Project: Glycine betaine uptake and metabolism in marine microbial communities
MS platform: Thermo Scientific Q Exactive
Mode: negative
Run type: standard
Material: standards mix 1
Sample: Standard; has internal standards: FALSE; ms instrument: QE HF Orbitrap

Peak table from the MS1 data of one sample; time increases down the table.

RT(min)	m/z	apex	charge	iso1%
6.17	111.0553	1.7e5	-	-
6.17	110.0348	1.7e5	-	-
6.17	163.0616	1.1e5	-	-
6.18	74.0235	3.9e5	-	-
6.18	176.9911	1.8e5	-	-
6.21	112.0223	3.3e5	-	-
6.23	87.0076	1.2e5	-	-
6.23	79.9561	1.0e5	-	-
6.24	120.0556	3.5e5	-	-
6.24	61.0362	2.3e5	-	-
6.24	131.0353	2.3e5	-	-
6.24	80.0105	1.5e5	-	-
6.24	117.9276	1.2e5	-	-
6.27	132.0558	5.5e5	-	-
6.27	130.0401	2.8e5	-	-
6.27	133.0510	1.8e5	-	-
6.29	114.9351	5.7e5	-	-
6.29	112.9845	1.7e5	-	-
6.29	61.0058	1.4e5	-	-
6.29	158.1260	7.3e4	-	-
6.30	60.8696	6.6e5	-	-
6.32	302.9908	1.5e5	-	-
6.32	125.9937	1.4e5	-	-
6.32	239.9872	1.3e5	-	-
6.33	164.0346	1.3e5	-	-
6.33	281.2488	1.1e5	-	-
6.35	60.8696	6.1e5	-	-
6.35	136.0394	1.8e5	-	-
6.37	80.9156	8.7e5	-	-
6.37	239.1400	1.2e5	-	-
6.37	254.9355	1.2e5	-	-
6.38	87.0076	1.2e5	-	-
6.38	135.0111	1.1e5	-	-
6.40	560.8764	1.5e5	-	-
6.40	117.9276	1.2e5	-	-
6.41	333.0093	2.6e5	-	-
6.41	336.3275	1.3e5	-	-
6.43	256.9181	2.1e5	-	-
6.44	132.0557	9.4e5	-	-
6.44	120.0556	6.2e5	-	-
6.44	145.0509	4.5e5	-	-
6.44	130.0401	4.3e5	-	-
6.44	121.0509	4.2e5	-	-
6.44	134.0350	4.0e5	-	-
6.44	148.0507	3.4e5	-	-
6.44	118.0400	3.1e5	-	-
6.44	163.0617	2.8e5	-	-
6.44	159.0668	2.5e5	-	-
6.47	95.0239	1.4e5	-	-
6.47	102.0549	1.2e5	-	-
6.47	111.0549	1.2e5	-	-
6.47	226.8992	9.5e4	-	-
6.49	258.9160	1.9e5	-	-
6.50	136.0506	2.2e5	-	-
6.50	150.0664	2.1e5	-	-
6.50	165.0183	1.3e5	-	-
6.52	120.0556	4.8e5	-	-
6.52	105.0446	3.8e5	-	-
6.52	130.0400	3.6e5	-	-
6.52	171.0668	3.4e5	-	-
6.52	227.8793	2.2e5	-	-
6.52	72.0079	1.1e5	-	-
6.53	114.9351	5.8e5	-	-
6.53	222.7646	2.9e5	-	-
6.53	336.3276	1.4e5	-	-
6.55	61.0360	2.3e5	-	-
6.55	100.0393	8.6e4	-	-
6.56	109.0396	7.7e5	-	-
6.56	82.0398	7.4e5	-	-
6.56	91.0290	6.5e5	-	-
6.56	92.0242	5.1e5	-	-
6.56	82.0286	3.2e5	-	-
6.56	68.0130	3.0e5	-	-
6.56	311.0272	2.8e5	-	-
6.56	110.0348	2.1e5	-	-
6.56	65.9972	2.0e5	-	-
6.56	81.0446	1.8e5	-	-
6.56	124.0506	1.2e5	-	-
6.58	88.0028	1.3e5	-	-
6.59	115.0390	1.6e5	-	-
6.59	60.9736	1.5e5	-	-
6.61	305.6794	8.6e5	-	-
6.63	307.6775	2.0e5	-	-
6.63	390.8216	2.0e5	-	-
6.63	176.8490	1.5e5	-	-
6.63	89.0232	1.2e5	-	-
6.63	356.8758	1.1e5	-	-
6.64	132.0557	7.9e5	-	-
6.64	130.0401	4.3e5	-	-
6.64	224.7626	3.2e5	-	-
6.66	129.0376	3.2e5	-	-
6.66	216.8978	8.5e4	-	-
6.67	60.8695	5.5e5	-	-
6.67	80.9217	2.6e5	-	-
6.69	218.8958	1.7e5	-	-
6.69	72.0079	1.0e5	-	-
6.69	87.0188	8.7e4	-	-
6.70	358.8737	1.7e5	-	-
6.72	138.0187	1.8e5	-	-
6.73	219.8974	1.0e5	-	-
